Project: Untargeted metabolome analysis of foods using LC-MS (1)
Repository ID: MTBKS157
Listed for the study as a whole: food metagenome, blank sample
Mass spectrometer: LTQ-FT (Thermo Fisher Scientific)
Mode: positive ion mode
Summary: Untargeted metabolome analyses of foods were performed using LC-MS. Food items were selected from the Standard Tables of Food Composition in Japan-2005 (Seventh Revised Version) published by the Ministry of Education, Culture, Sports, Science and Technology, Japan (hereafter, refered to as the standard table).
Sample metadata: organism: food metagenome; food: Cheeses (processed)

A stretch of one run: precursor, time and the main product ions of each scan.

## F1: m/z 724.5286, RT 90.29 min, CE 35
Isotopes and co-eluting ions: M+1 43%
706.588 : 10
364.378 : 100
361.398 : 23

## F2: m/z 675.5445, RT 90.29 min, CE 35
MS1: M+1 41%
660.304 : 4
659.569 : 26
658.565 : 100
641.910 : 7
616.802 : 4
572.729 : 5
481.411 : 6
421.334 : 5
332.402 : 10
287.182 : 4
271.248 : 4

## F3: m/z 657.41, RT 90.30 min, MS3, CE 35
598.507 : 100
474.430 : 76
453.311 : 5
442.591 : 5
250.563 : 12
183.914 : 15

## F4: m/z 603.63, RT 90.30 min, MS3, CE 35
529.565 : 59
528.292 : 9
511.857 : 17
510.265 : 34
493.737 : 6
426.517 : 8
413.517 : 16
388.782 : 6
341.576 : 5
340.450 : 57
339.239 : 31
336.628 : 6
335.439 : 11
333.058 : 7
321.336 : 48
320.287 : 79
319.531 : 53
318.552 : 10
289.574 : 9
273.794 : 4
267.385 : 48
266.407 : 100
265.373 : 95
264.626 : 48
263.146 : 24
261.206 : 10
251.318 : 4
248.150 : 48
245.409 : 19
222.677 : 8
206.190 : 6
200.158 : 9
198.011 : 4
193.256 : 41
186.878 : 13
175.188 : 8

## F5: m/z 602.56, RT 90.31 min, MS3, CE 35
528.585 : 34
509.611 : 20
434.462 : 33
412.676 : 53
345.383 : 30
339.556 : 21
329.554 : 19
323.272 : 45
321.473 : 40
320.334 : 30
318.461 : 62
303.661 : 45
301.282 : 12
265.334 : 100
264.431 : 10
263.087 : 40
253.568 : 25
228.038 : 21
177.346 : 64
175.118 : 45

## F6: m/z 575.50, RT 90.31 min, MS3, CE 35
519.657 : 10
501.544 : 62
483.499 : 9
455.915 : 10
335.271 : 14
321.215 : 6
319.223 : 100
313.366 : 14
311.570 : 8
301.310 : 27
295.077 : 4
263.209 : 79
261.445 : 10
247.482 : 5
245.171 : 36
243.313 : 12
239.192 : 53
238.496 : 11
221.043 : 11
213.031 : 8
207.093 : 8
203.232 : 8
199.175 : 9
191.251 : 4
189.068 : 7
179.016 : 5
177.058 : 7
175.161 : 18

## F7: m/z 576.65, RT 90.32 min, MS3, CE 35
520.080 : 60
502.587 : 20
501.632 : 26
472.933 : 16
362.471 : 13
320.288 : 33
304.107 : 40
295.890 : 22
263.271 : 100
240.287 : 21
239.326 : 91
237.163 : 52
208.513 : 17
199.866 : 20
193.335 : 26
189.285 : 68
187.203 : 10
175.279 : 30
171.268 : 57
165.186 : 35

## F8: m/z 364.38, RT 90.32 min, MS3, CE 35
266.297 : 100

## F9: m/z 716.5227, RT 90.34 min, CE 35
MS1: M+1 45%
699.341 : 6
575.498 : 100

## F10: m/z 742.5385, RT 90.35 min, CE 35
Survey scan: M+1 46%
603.543 : 100
602.580 : 57
601.697 : 14

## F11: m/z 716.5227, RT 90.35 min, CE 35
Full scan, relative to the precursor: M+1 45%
699.290 : 8
576.461 : 4
575.514 : 100

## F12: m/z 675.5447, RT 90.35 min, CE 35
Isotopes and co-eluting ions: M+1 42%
658.504 : 23
657.494 : 100
598.284 : 14

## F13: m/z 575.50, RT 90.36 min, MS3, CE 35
539.486 : 4
519.399 : 6
501.632 : 37
483.393 : 14
337.543 : 5
319.278 : 98
313.246 : 17
301.344 : 7
297.319 : 10
263.286 : 79
261.255 : 4
257.487 : 4
245.229 : 46
239.134 : 100
227.275 : 10
220.858 : 4
217.372 : 5
213.160 : 6
199.156 : 17
193.326 : 5
189.091 : 7
187.117 : 7
175.037 : 13

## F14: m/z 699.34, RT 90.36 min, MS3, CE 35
661.189 : 7
655.283 : 14
611.515 : 7
595.205 : 100
504.919 : 16
463.392 : 12
403.255 : 14
401.238 : 59
373.183 : 28
367.424 : 28
359.314 : 8
326.722 : 5
313.447 : 36
294.964 : 21
253.229 : 55
220.971 : 6

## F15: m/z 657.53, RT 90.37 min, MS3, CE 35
598.528 : 100
597.911 : 24
553.389 : 17
474.695 : 24
252.120 : 32
236.412 : 16

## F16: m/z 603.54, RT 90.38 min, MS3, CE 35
529.742 : 18
527.753 : 10
511.532 : 43
454.460 : 22
350.655 : 4
341.460 : 5
339.158 : 18
323.286 : 12
322.306 : 4
321.290 : 35
320.520 : 22
318.271 : 5
313.280 : 9
302.154 : 7
267.448 : 24
266.347 : 51
265.312 : 100
264.349 : 23
263.233 : 21
253.398 : 7
250.320 : 4
247.337 : 21
229.571 : 5
208.311 : 6
201.317 : 27
191.290 : 18
177.212 : 4

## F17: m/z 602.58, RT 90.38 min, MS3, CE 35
529.559 : 37
353.863 : 24
321.362 : 31
319.445 : 28
264.389 : 26
263.313 : 100
248.100 : 40
242.141 : 30
221.179 : 52
189.024 : 28

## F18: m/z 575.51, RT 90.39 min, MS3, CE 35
539.219 : 7
519.605 : 9
501.641 : 64
385.361 : 6
361.513 : 13
341.507 : 13
319.324 : 86
313.512 : 12
301.357 : 13
297.334 : 10
279.116 : 5
273.148 : 9
263.248 : 100
251.460 : 4
247.308 : 9
245.270 : 34
239.172 : 66
235.098 : 5
217.129 : 5
209.286 : 7
193.458 : 6
191.225 : 7
189.079 : 5
185.037 : 7
173.009 : 5
171.052 : 4
161.194 : 13

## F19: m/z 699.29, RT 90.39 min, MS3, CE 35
595.815 : 26
595.178 : 100
566.665 : 36
463.053 : 99
406.290 : 42
373.143 : 66
353.044 : 84
331.149 : 98
295.149 : 67

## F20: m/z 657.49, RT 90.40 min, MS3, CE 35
640.740 : 18
598.464 : 95
474.414 : 100
437.329 : 17
264.377 : 34
184.270 : 6

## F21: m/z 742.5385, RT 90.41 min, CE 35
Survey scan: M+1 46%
601.518 : 100

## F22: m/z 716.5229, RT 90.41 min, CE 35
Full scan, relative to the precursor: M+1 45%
699.262 : 5
575.520 : 100

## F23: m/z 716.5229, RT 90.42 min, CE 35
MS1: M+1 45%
699.255 : 6
576.523 : 55
575.522 : 100

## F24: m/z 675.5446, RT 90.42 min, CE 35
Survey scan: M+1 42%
658.585 : 54
657.512 : 100
549.137 : 6
535.539 : 4

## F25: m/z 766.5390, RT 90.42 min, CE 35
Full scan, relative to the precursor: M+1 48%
625.463 : 100
341.414 : 5

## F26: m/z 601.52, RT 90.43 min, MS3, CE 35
545.597 : 7
527.543 : 53
509.479 : 23
439.591 : 4
415.429 : 5
339.514 : 8
321.376 : 14
319.815 : 5
319.149 : 34
309.313 : 6
281.298 : 5
265.357 : 100
263.274 : 67
247.328 : 23
245.341 : 17
221.256 : 5
199.167 : 5
195.269 : 4
191.091 : 14
188.928 : 6
175.213 : 11

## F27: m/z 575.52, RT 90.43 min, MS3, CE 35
519.365 : 7
501.493 : 56
483.633 : 5
437.714 : 7
417.429 : 7
393.410 : 6
361.377 : 7
347.426 : 6
335.253 : 16
319.278 : 100
313.242 : 11
301.297 : 10
297.266 : 10
263.207 : 77
259.435 : 8
249.309 : 6
245.142 : 28
239.087 : 81
237.231 : 5
231.168 : 10
221.128 : 29
217.270 : 4
204.938 : 5
188.964 : 12
175.309 : 18
173.381 : 6
164.909 : 7

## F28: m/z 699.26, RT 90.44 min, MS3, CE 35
680.273 : 39
633.557 : 9
595.220 : 100
357.383 : 10
355.325 : 41
340.935 : 8
331.238 : 9
320.931 : 5
295.123 : 16
271.341 : 7
258.882 : 6
251.141 : 10

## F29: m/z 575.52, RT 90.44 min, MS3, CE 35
501.885 : 20
337.080 : 8
335.580 : 8
321.450 : 6
319.413 : 52
313.536 : 13
301.347 : 30
263.269 : 100
249.172 : 8
245.195 : 26
243.251 : 6
238.898 : 33
229.200 : 8
223.460 : 15
220.824 : 6
219.288 : 8
207.268 : 5
201.109 : 10
199.069 : 9
193.235 : 7
189.189 : 4
187.236 : 6
177.186 : 9
174.981 : 10
171.176 : 8
163.162 : 6

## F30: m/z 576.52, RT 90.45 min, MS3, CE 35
519.549 : 13
501.664 : 42
403.504 : 5
319.394 : 97
313.454 : 19
311.378 : 6
301.356 : 8
291.329 : 4
263.191 : 100
249.313 : 8
245.279 : 28
239.108 : 63
237.409 : 4
235.180 : 9
221.213 : 12
217.199 : 4
213.279 : 12
203.214 : 10
188.990 : 9
177.088 : 5
175.203 : 29
165.016 : 5
163.055 : 8

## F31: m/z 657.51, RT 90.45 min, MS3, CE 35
598.448 : 100
569.396 : 9
509.554 : 25
488.464 : 7
474.522 : 40
413.089 : 8
264.527 : 11
184.102 : 10

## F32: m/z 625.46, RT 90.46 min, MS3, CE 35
341.338 : 100

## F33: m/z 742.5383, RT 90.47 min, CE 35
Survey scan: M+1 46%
601.625 : 100

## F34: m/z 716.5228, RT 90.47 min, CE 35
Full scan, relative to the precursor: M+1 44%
699.281 : 4
575.498 : 100

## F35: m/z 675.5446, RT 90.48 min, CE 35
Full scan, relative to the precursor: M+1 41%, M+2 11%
658.557 : 35
657.441 : 100
598.499 : 7

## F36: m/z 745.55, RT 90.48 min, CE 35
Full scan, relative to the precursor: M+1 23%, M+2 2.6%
604.660 : 100
603.569 : 27
602.522 : 15

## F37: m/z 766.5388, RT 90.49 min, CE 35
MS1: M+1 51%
625.639 : 100

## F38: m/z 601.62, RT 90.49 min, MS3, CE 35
583.546 : 4
545.365 : 6
527.644 : 25
509.580 : 8
393.642 : 5
387.729 : 5
339.346 : 10
335.171 : 4
321.412 : 20
319.257 : 55
307.500 : 5
283.380 : 5
277.392 : 5
265.360 : 100
263.363 : 73
249.312 : 5
247.221 : 22
245.344 : 13
241.692 : 7
235.054 : 6
195.187 : 5
189.077 : 9
183.239 : 5
176.943 : 5

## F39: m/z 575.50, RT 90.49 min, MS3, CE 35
519.346 : 19
501.582 : 30
498.352 : 4
483.648 : 16
391.508 : 4
389.548 : 8
335.233 : 8
321.321 : 6
319.307 : 42
313.332 : 15
301.168 : 11
283.239 : 14
277.510 : 5
263.260 : 79
249.140 : 6
245.164 : 17
241.230 : 5
239.139 : 100
221.511 : 11
219.146 : 6
217.398 : 4
215.311 : 8
199.074 : 9
177.098 : 10
175.248 : 16
170.969 : 7

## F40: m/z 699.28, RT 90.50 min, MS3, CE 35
681.203 : 53
595.340 : 100
523.311 : 15
419.110 : 13
375.175 : 36
355.363 : 19
313.234 : 9
311.251 : 35
302.583 : 17
279.396 : 17
266.972 : 32
